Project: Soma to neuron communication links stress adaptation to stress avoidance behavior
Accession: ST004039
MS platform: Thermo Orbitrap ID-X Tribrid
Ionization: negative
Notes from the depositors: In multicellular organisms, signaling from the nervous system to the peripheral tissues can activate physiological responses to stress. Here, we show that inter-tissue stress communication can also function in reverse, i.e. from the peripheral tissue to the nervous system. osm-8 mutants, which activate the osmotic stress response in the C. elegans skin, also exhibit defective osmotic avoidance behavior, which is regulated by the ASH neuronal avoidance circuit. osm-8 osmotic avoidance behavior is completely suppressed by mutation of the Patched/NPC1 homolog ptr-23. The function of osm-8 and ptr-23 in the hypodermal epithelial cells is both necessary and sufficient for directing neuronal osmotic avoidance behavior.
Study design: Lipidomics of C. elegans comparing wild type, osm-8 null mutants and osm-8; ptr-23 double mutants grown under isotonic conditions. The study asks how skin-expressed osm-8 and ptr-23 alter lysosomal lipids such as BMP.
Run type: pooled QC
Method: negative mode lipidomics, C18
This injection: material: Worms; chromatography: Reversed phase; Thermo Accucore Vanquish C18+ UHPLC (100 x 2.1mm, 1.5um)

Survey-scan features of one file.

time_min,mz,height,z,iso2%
13.83,367.2850,8.7e4,-,-
13.83,330.1638,6.6e4,-,-
13.83,483.3688,5.2e4,-,-
13.83,577.3227,4.8e4,-,-
13.83,402.2212,4.6e4,-,-
13.83,459.1868,4.3e4,-,-
13.86,477.2339,1.7e5,1,-
13.86,299.2226,8.3e4,-,-
13.86,387.2384,7.9e4,-,-
13.86,427.1970,7.7e4,-,-
13.86,455.3012,5.7e4,-,-
13.86,519.3172,5.4e4,-,-
13.86,633.3488,5.2e4,-,-
13.86,491.2129,5.2e4,-,-
13.86,551.2707,5.0e4,-,-
13.88,699.5200,2.4e5,-,-
13.88,327.1448,1.6e5,-,-
13.88,1434.0539,1.0e5,1,-
13.88,374.1897,9.7e4,-,-
13.88,1493.0777,9.6e4,-,-
13.88,591.3383,6.0e4,-,-
13.88,465.2338,5.7e4,-,-
13.88,393.2126,5.6e4,-,-
13.88,411.2020,5.5e4,-,-
13.88,476.2578,5.4e4,-,-
13.88,448.2266,5.4e4,-,-
13.88,589.3228,4.6e4,-,-
13.88,286.2104,4.3e4,-,-
13.88,439.3425,4.3e4,-,-
13.88,371.1343,4.3e4,-,-
13.91,417.2126,2.5e5,-,-
13.91,375.1657,2.5e5,-,-
13.91,431.2283,2.5e5,-,-
13.91,545.4572,2.3e5,1,-
13.91,491.2494,1.6e5,-,-
13.91,629.4995,1.4e5,-,-
13.91,519.2809,1.4e5,1,-
13.91,773.5712,9.2e4,-,-
13.91,339.2537,7.1e4,-,-
13.91,455.3374,6.9e4,-,-
13.91,603.3381,6.3e4,-,-
13.91,483.3326,5.8e4,-,-
13.91,357.2642,5.6e4,-,-
13.91,446.2474,5.4e4,-,-
13.91,543.2810,5.2e4,-,-
13.91,353.2330,4.8e4,-,-
13.91,274.1011,4.7e4,-,-
13.91,805.5335,4.6e4,-,-
13.91,389.1448,4.3e4,-,-
13.93,1486.0851,2.9e5,1,38
13.93,1460.0698,2.7e5,1,51
13.93,403.1970,2.3e5,-,-
13.93,345.1915,1.4e5,-,-
13.93,369.2643,1.0e5,-,-
13.93,383.3163,5.5e4,-,-
13.93,605.3175,5.2e4,-,-
13.93,467.3375,4.6e4,-,-
13.96,824.5413,3.1e5,1,-
13.96,774.5647,2.3e5,1,-
13.96,798.5259,1.7e5,1,-
13.96,503.2859,1.1e5,-,-
13.96,1490.1159,1.1e5,1,-
13.96,387.2749,6.2e4,-,-
13.96,507.2443,5.6e4,-,-
13.96,589.2863,5.4e4,-,-
13.96,254.2205,5.3e4,-,-
13.96,437.2023,4.7e4,-,-
13.98,772.5488,3.9e5,1,-
13.98,803.6273,1.7e5,1,-
13.98,798.5633,1.5e5,1,-
13.98,373.2228,1.0e5,-,-
13.98,701.5306,7.6e4,-,-
13.98,747.5541,6.6e4,-,-
13.98,469.2805,5.1e4,-,-
13.98,543.3172,4.9e4,-,-
13.98,437.2389,4.6e4,-,-
13.98,427.3425,4.6e4,-,-
13.98,382.3405,4.5e4,-,-
13.98,323.1862,4.4e4,-,-
14.01,302.1653,3.9e5,1,18
14.01,259.1549,2.2e5,-,-
14.01,790.4045,1.4e5,1,-
14.01,914.6095,1.3e5,1,-
14.01,499.3274,5.4e4,-,-
14.01,331.2125,4.7e4,-,-
14.01,471.3325,4.7e4,-,-
14.01,297.0978,4.6e4,-,-
14.03,343.2123,1.3e5,-,-
14.03,360.1742,6.2e4,-,-
14.03,420.2317,5.3e4,-,-
14.03,762.5436,4.8e4,-,-
14.03,479.2493,4.3e4,-,-
14.06,441.2126,6.9e4,-,-
14.08,812.5798,9.1e4,1,-
14.08,295.1549,4.8e4,-,-
14.11,926.6091,2.9e5,1,17
14.11,830.5914,1.2e5,-,-
14.11,787.5960,8.2e4,-,-
14.11,598.5413,8.0e4,-,-
14.11,513.3065,4.5e4,-,-
